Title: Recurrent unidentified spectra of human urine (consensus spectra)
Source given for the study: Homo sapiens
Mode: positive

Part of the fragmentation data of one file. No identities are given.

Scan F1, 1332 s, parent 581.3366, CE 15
178.2283	2
198.0371	2
246.2138	2
348.2970	1
380.2494	1
441.8296	1
464.1779	1
491.4235	2
547.1901	2
581.3350	100

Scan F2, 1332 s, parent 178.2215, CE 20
72.9610	37
88.0215	76
109.9693	35
114.9716	29
127.9797	62
136.0868	28
145.9899	31
154.9357	91
155.9331	47
155.9749	100

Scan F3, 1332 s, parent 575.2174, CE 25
80.9480	8
263.0960	36
281.1066	100
299.1173	20
304.1225	12
325.0967	32
325.1320	7
343.1074	25
487.2385	31
531.2267	14

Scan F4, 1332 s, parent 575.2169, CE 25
80.9481	7
263.0966	33
281.1064	100
299.1168	23
304.1226	9
325.0976	22
343.1070	12
487.2374	19
531.2283	14
575.2171	18

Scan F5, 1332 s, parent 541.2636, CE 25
111.0566	4
163.8540	4
170.0605	13
172.1805	4
184.8659	4
315.9858	4
415.6641	4
422.3975	4
535.6334	5
541.2634	100

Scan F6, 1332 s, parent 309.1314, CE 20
90.9769	4
206.9295	3
244.8651	6
257.8762	3
262.8764	7
268.9214	3
281.1069	7
286.9328	11
291.1953	3
309.1313	100

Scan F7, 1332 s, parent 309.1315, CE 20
90.9768	2
183.7821	1
224.9391	1
262.8755	4
263.8746	2
280.8868	3
285.8917	3
286.9331	5
291.1593	1
309.1314	100

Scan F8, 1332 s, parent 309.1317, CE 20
90.9768	2
244.8651	5
257.8774	3
262.8759	5
268.9222	4
273.1851	2
283.9085	3
286.9333	6
291.1954	3
309.1314	100

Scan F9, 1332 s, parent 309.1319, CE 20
80.9479	5
90.9766	4
247.0018	2
257.8764	2
272.9965	5
280.9065	3
280.9771	4
286.9319	3
291.0063	6
309.1310	100

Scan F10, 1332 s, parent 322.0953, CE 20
182.9955	21
185.0112	45
201.0059	27
203.0217	43
211.0017	24
257.8425	14
275.8532	18
281.0685	100
299.0618	11
299.0795	26

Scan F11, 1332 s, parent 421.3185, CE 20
230.8899	2
248.9009	4
250.9013	3
376.2603	100
421.3178	21

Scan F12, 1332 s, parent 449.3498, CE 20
74.0967	100
204.8916	2
258.0399	2
311.2334	2
346.9084	2
376.2590	9
426.1400	2
444.1496	3
447.3201	2
449.3477	17

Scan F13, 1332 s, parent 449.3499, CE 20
74.0967	100
115.0034	3
120.1404	2
172.9281	3
357.7660	2
376.2609	7
385.1320	4
425.0974	3
426.1404	5
449.3472	18

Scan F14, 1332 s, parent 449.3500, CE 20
74.0967	100
150.9424	2
219.8246	2
376.2602	6
379.9710	2
385.1348	3
426.1404	2
443.4591	2
449.3486	23

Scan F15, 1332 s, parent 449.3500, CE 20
74.0967	100
376.2615	6
449.3497	24

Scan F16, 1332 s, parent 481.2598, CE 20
164.0686	4
178.2262	11
282.9055	7
301.8754	8
317.2403	4
350.8922	10
362.8867	4
434.8666	5
438.3431	4
481.2625	100

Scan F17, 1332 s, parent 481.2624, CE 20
185.9866	4
282.9061	4
301.8755	5
350.8931	5
352.0437	4
412.8629	4
420.4464	4
434.8663	4
435.8653	4
481.2626	100

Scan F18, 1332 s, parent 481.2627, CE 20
80.9478	5
90.9767	5
220.9351	7
224.8513	5
282.9056	14
301.8753	11
305.2100	5
350.8929	17
434.8656	6
481.2629	100

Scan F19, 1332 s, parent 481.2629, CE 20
81.0838	4
90.9768	6
251.8993	5
282.9054	11
300.9147	6
301.8763	9
350.8936	9
412.8631	5
434.8645	7
481.2627	100

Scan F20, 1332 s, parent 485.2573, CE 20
76.0033	2
80.9477	3
134.1763	2
252.3045	3
268.9684	2
309.2038	3
340.9384	3
415.2666	2
439.8427	5
485.2570	100

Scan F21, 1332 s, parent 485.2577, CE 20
53.9438	3
178.2257	6
203.8735	3
214.2553	3
284.1049	3
337.9998	3
355.0943	3
439.8437	4
457.1420	3
485.2570	100

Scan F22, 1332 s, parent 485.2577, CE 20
87.9038	3
125.9701	3
178.2290	4
190.1211	3
204.9014	3
214.2232	3
313.3063	3
333.6953	3
439.8427	5
485.2568	100

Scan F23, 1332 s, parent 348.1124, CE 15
113.0599	3
263.0957	25
281.1064	100
299.1170	34
304.1224	14
307.0857	7
322.1330	4
325.0962	65
343.1068	65
348.1122	11

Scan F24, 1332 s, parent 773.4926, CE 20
398.2415	100

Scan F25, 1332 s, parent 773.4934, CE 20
59.9447	4
114.0348	5
117.8979	5
190.1906	5
309.9414	4
380.7721	4
392.1170	4
398.2418	100
539.0695	5
685.5286	5

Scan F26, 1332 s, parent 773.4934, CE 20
398.2416	100

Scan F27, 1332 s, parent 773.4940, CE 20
398.2418	100

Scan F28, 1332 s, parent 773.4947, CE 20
135.9928	2
224.8291	2
303.0876	2
398.2423	100
424.8995	2
626.1836	2
640.9313	2

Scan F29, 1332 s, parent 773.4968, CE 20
166.1877	2
247.7729	2
326.0126	2
398.2424	100
450.6782	2
643.9921	2
652.9573	2
755.3704	2

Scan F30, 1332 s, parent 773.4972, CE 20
398.2422	100
588.6652	2
708.2665	2
770.1516	2
